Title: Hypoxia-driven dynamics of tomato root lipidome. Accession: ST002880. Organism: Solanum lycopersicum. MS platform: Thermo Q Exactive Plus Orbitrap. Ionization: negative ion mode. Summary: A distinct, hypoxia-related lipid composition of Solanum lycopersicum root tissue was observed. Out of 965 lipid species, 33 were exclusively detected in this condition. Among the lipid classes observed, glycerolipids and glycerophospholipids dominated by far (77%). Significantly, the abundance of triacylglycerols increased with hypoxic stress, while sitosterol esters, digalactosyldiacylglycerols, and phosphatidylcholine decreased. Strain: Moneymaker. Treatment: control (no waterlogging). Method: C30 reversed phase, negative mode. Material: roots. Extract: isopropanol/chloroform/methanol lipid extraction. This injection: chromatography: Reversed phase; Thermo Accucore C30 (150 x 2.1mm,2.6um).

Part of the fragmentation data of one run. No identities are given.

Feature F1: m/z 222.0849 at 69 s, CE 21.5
71.0486=46
162.8381=70
190.8882=43
222.0837=100

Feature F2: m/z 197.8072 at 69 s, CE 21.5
69.9098=1
160.8411=9
162.8380=24
197.8073=100

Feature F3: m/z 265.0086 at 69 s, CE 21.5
96.9584=100

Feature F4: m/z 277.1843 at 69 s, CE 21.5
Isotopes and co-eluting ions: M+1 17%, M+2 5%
79.9569=1
277.1841=100

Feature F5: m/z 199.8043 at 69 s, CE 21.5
162.8380=16
164.8351=15
199.8043=100

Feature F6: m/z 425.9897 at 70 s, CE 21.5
160.8406=4
346.0327=100
425.9896=5

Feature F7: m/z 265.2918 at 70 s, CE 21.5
79.9569=34
96.9584=100

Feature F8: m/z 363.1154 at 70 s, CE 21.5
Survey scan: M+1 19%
96.9586=100
114.9329=3
178.8951=14
265.1480=24
283.1216=2

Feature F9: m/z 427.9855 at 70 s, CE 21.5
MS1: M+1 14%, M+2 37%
162.8374=4
346.0330=5
348.0298=100
393.1010=5
427.9872=5

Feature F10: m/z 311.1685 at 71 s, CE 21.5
139.1115=4
171.1017=17
185.1178=2
201.1124=3
223.2070=1
265.1481=4
267.1969=3
275.2017=2
293.2121=12
311.1688=100

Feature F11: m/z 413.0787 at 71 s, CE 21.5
112.9844=2
154.8943=17
169.8820=3
265.1479=100
321.0675=10
359.0891=8
367.0739=7
413.0775=3

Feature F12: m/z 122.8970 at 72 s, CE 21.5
71.9750=100

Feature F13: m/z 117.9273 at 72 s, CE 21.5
69.9669=2
69.9710=7
99.9243=42
100.9243=8
101.9227=3
117.9272=100

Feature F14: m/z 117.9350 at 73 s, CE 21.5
99.9243=100
100.9244=22
101.9227=8
101.9289=3
114.0753=2

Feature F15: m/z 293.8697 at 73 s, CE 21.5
71.0123=10
193.1593=3
200.8584=5
220.1464=10
221.1542=68
222.1578=11
236.1051=100
237.1087=17

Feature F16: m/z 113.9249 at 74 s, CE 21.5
68.9943=34
69.9975=26
87.0423=1
97.9298=11
113.9249=100

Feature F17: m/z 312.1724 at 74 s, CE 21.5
127.0982=1
163.8392=24
171.1020=4
172.1052=4
173.8685=2
201.1123=1
221.7767=1
276.2039=1
294.2159=3
312.1718=100

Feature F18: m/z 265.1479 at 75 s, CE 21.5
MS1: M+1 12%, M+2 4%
96.9583=1
265.1478=100

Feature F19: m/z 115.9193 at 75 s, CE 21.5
99.9244=11
100.9244=1
115.9194=100

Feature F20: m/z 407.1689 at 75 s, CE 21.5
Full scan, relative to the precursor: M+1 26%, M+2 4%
68.9942=8
112.9842=100

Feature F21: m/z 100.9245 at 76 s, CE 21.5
58.9579=1
83.9295=1
100.9245=100

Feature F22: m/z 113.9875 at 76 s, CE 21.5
68.9943=100
69.9976=99
97.9298=43
113.9879=26

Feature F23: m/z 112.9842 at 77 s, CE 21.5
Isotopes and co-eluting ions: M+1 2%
68.9942=100
112.9842=11

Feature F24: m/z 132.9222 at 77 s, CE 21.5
100.9320=8
115.9193=100
116.9195=5
132.9221=22

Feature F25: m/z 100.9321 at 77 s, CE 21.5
99.9243=47
100.8905=1
100.8977=1
100.9036=1
100.9245=88
100.9321=100
100.9546=1

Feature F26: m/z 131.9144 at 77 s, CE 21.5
99.9243=28
100.9319=6
115.9193=100

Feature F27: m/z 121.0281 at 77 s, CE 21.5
68.9822=11
68.9865=16
121.0281=100

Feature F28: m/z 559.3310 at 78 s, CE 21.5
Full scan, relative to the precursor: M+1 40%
70.4293=16
265.1479=100
265.1765=5

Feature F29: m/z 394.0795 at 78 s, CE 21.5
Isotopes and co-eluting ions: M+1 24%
99.9245=5
116.9274=3
195.9987=10
225.9976=100
265.1476=8
334.1660=44
347.0803=2
358.0890=7
376.0964=2

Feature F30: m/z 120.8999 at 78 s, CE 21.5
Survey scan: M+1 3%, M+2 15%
69.9464=22
69.9504=100
120.8995=14

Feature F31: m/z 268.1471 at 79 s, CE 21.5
73.8852=1
98.9543=1
145.9036=1
195.7978=1
207.9193=1
221.8407=4
224.1705=1
268.1471=100

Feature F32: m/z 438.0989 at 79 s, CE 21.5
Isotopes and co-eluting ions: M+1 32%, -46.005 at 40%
77.9080=8
99.9242=34
100.9320=29
115.9193=63
116.9271=19
144.9223=100
171.9457=9
358.0879=21
363.1299=8
393.1009=94

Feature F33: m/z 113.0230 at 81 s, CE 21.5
68.9942=100

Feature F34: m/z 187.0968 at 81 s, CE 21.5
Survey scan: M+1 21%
97.9299=17
98.9376=18
99.9243=30
113.9249=56
114.9327=6
115.9186=7
125.0961=39
142.9278=12
187.0968=100

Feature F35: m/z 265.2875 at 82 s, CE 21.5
96.9583=100

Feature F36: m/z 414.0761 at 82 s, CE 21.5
265.1478=100
266.1515=11
370.0875=3

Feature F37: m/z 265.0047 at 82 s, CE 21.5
96.9582=100

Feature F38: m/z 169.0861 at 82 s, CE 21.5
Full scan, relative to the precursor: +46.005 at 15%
125.0960=100
134.8929=13
169.0858=35

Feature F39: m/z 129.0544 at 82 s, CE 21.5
70.1842=100
70.1884=23
73.5645=14
85.6425=14
97.9301=24
99.9241=33
110.6884=15
129.0546=28

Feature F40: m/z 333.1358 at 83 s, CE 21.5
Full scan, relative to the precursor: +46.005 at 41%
50.9649=3
208.1932=3
249.1137=3
265.1481=100

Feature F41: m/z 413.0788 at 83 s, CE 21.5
154.8944=15
169.8813=2
170.8897=3
265.1479=100
321.0676=11
367.0753=4

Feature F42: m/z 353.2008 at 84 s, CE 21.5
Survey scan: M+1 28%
50.0661=1
76.9016=2
84.8811=1
153.9426=2
335.9586=1
353.2003=100

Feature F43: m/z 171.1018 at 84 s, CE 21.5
59.0124=5
97.9298=9
99.9244=16
114.9329=10
115.9193=44
127.0754=34
127.1115=10
127.9557=10
134.8931=8
171.1017=100

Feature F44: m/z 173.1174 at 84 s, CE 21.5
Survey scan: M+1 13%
59.0123=11
85.9450=12
99.9243=84
100.9323=31
101.9400=5
111.0801=15
115.9193=85
116.9271=100
129.9354=16
173.1174=45

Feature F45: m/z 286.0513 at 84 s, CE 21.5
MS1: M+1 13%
99.9243=20
115.9193=48
116.9272=26
240.0458=9
242.0609=13
260.0718=100
286.0518=20

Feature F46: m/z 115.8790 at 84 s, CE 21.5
99.9242=100
115.8804=7

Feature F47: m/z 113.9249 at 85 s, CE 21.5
68.9942=23
69.9976=24
74.8925=1
97.9298=12
113.9249=100

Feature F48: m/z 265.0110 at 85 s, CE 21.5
68.9648=100
96.9582=82

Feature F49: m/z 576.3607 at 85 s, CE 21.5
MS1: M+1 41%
81.9067=3
133.9226=3
185.2276=3
265.1481=100
265.1765=6
266.1512=4
278.6964=3
292.1475=3
311.9831=3
322.8040=3

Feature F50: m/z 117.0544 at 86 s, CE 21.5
99.9243=100
100.9246=17

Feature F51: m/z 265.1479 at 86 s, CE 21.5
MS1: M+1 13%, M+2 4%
96.9583=2
265.1479=100

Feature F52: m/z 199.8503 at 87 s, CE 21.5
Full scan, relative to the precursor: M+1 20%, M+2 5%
99.9240=3
199.8503=100

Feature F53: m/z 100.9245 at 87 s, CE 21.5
99.9243=47
100.8980=1
100.9032=1
100.9245=78
100.9321=100
100.9561=1
100.9639=1

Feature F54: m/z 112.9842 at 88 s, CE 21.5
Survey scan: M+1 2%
68.9942=100
112.9842=10

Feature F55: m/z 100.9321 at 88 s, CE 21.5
99.9243=51
100.8977=1
100.9030=1
100.9245=83
100.9321=100
100.9629=1

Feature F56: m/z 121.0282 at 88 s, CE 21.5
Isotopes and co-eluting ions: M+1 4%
69.9610=7
93.8833=1
121.0282=100

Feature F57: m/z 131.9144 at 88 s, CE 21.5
99.9243=22
100.9321=5
115.9193=100

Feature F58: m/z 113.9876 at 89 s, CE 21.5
68.9942=100
69.9976=93
97.9299=55
113.9875=20

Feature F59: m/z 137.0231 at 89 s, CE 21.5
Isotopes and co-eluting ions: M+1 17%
70.0037=35
93.0330=18
93.0445=9
137.0233=100

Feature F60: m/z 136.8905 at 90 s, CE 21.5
69.8893=11
69.8936=13
91.8989=2
93.0330=9
93.0446=3
136.8905=100

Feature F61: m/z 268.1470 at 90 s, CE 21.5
69.0615=10
69.0656=66
268.1471=100

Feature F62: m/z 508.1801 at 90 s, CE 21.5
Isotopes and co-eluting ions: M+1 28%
53.0147=2
58.9659=2
67.8872=2
68.9942=6
112.9842=100

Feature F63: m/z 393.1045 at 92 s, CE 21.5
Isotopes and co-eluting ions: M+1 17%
100.9324=3
115.9191=4
116.9272=22
180.8895=100
313.1483=8
393.1035=32

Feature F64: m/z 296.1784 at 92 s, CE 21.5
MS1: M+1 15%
114.0736=1
131.1384=1
136.8902=1
200.8575=1
257.1218=1
296.1790=100

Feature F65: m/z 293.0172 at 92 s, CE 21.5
69.9628=70
96.9593=100

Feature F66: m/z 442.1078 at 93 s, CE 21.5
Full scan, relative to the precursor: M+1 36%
293.1794=100
293.2131=3
294.1823=8
398.1193=5

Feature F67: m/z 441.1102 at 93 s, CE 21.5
112.9840=2
154.8945=21
169.8813=4
275.2991=2
293.1794=100
335.1685=11
349.1003=11
383.0995=3
395.1048=5

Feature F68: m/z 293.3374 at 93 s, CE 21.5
96.9583=100

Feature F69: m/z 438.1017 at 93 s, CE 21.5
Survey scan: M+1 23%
99.9243=32
100.9326=28
115.9195=74
116.9273=37
144.9224=98
145.9299=12
179.8823=25
180.8896=100
293.1794=78
393.1001=80

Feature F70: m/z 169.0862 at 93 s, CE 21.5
73.9960=6
125.0958=100
134.8932=19
169.0863=44

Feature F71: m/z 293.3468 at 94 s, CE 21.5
96.9581=100

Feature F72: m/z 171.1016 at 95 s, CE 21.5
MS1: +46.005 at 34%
55.0734=3
114.9331=5
115.9191=17
127.0750=17
127.1112=5
127.9561=4
171.1017=100

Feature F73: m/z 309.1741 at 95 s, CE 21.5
171.1020=3
179.1069=2
185.1181=3
232.2122=2
265.2186=5
291.1974=11
309.1748=100

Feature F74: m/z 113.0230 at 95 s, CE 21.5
68.9942=100

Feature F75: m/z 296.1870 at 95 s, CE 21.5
64.8818=40
67.9840=39
98.9545=76
101.9229=39
157.9208=43
200.8588=100
222.0759=44

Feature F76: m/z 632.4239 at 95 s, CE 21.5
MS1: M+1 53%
69.7390=88
71.2327=7
97.2648=9
233.3242=8
293.1791=100
324.9542=7

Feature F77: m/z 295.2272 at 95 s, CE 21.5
98.9538=30
295.2305=100

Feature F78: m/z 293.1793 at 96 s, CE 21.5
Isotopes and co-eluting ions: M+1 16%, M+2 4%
96.9593=1
293.1793=100

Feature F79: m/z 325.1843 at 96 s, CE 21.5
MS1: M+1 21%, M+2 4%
69.6938=4
325.1842=100

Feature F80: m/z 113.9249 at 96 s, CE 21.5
62.9149=1
68.9942=22
69.9976=19
97.9299=12
113.9248=100

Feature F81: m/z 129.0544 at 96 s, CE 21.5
85.0276=92
93.9592=45
97.9293=56
99.9245=100
101.0229=64
129.0542=90

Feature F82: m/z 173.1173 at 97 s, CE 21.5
59.0123=12
71.0123=7
99.9243=82
100.9321=29
111.0800=22
115.9194=71
116.9272=100
127.1117=7
129.9350=15
173.1173=66

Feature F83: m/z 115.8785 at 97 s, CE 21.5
69.5230=42
99.9243=100
115.8779=6

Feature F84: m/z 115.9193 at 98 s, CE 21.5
71.1592=1
99.9243=10
115.9194=100

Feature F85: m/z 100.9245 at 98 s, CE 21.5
83.9293=1
100.9245=100

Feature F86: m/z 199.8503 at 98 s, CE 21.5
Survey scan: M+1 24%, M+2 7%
99.9242=3
199.8502=100

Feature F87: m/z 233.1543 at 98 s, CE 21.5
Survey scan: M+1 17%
83.0488=1
154.8242=1
188.9411=1
233.1543=100

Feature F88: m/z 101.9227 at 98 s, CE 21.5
69.9098=8
99.9243=100
101.9227=34

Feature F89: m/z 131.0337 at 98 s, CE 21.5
50.9256=4
52.0636=4
54.0079=4
56.0561=5
85.0646=5
87.0436=13
98.9376=9
99.9242=100
113.9248=95
131.0336=8

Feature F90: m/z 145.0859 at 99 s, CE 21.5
70.9072=4
99.9244=7
100.9321=90
101.9322=8
115.9193=100
116.9193=13
116.9271=5

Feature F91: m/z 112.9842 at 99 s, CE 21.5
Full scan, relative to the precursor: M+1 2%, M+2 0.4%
68.9942=100
112.9842=10

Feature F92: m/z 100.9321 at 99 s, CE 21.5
83.9292=1
87.9482=1
100.9321=100

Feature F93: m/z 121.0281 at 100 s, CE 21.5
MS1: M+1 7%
77.9485=1
94.0286=2
121.0281=100

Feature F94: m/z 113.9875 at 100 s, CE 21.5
68.9942=100
69.9976=84
97.9297=60
113.9876=20

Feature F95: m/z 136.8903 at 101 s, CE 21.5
93.0328=11
136.8905=100

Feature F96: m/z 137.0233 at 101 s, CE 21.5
51.0396=6
64.9106=7
79.1120=7
93.0331=31
93.0442=11
124.1196=8
137.0231=100

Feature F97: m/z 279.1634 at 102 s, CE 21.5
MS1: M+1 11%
60.0804=2
85.0279=3
99.0072=4
115.9486=2
129.0179=9
132.0839=3
225.9273=3
279.1634=100

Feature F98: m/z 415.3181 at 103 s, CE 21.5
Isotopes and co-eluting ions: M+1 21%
71.1332=60
71.1373=66
71.1405=49
102.0547=100
197.8583=32
300.5734=28
386.0098=31

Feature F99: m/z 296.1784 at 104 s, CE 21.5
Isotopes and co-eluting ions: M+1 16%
82.0454=2
200.8571=8
296.1791=100

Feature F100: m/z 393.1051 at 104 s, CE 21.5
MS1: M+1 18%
52.9335=4
100.9325=5
116.9273=26
164.9411=4
180.8896=100
196.8548=4
284.9854=5
313.1476=8
363.7681=5
393.1010=28

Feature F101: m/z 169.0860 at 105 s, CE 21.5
71.0484=7
97.0639=10
125.0960=100
134.8939=10
169.0861=46

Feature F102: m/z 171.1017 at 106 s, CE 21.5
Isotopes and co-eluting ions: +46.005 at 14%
84.9778=7
99.9243=10
113.9245=7
115.9193=30
127.0751=27
127.1111=18
171.1020=100

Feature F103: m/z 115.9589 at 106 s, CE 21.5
99.9243=100
115.9573=6

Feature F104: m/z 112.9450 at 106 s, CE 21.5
68.9942=100

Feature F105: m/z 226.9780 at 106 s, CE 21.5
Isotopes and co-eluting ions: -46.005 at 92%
51.0417=7
68.9940=10
112.9843=100
156.0570=6

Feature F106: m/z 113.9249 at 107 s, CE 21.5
68.9942=23
69.9976=20
97.9298=12
113.9249=100

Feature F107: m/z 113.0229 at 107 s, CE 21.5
68.9942=100

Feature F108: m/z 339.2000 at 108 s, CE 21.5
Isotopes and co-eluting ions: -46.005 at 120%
50.0261=3
146.9381=4
186.9431=3
195.9068=4
293.1783=7
339.2000=100

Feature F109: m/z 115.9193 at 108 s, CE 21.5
99.9243=11
100.9242=1
115.9193=100

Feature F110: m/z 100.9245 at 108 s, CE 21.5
99.9243=47
100.8946=1
100.9024=1
100.9245=74
100.9321=100
100.9581=1
100.9658=1

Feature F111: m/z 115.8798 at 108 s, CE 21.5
99.9243=100

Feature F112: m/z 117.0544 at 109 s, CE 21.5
99.9243=100
100.9244=17

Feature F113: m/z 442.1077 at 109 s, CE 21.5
73.1041=3
129.9247=3
252.7885=4
255.7306=4
293.1794=100
294.1829=8
303.1158=4
416.8586=4
417.7504=4

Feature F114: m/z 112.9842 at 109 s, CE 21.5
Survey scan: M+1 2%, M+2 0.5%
68.9942=100
112.9842=11

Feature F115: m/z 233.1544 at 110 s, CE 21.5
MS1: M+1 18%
90.1205=1
99.0077=1
188.9418=3
205.2302=2
233.1544=100

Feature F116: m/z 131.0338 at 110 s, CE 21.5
56.9805=4
85.0644=6
87.0435=13
99.9243=100
113.9247=87
131.0338=10

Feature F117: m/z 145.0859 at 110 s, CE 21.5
99.9242=7
100.9321=86
101.9326=8
115.9193=100
116.9195=11
116.9273=6

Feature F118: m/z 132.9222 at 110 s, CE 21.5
100.9320=8
115.9193=100
116.9194=5
132.9221=20
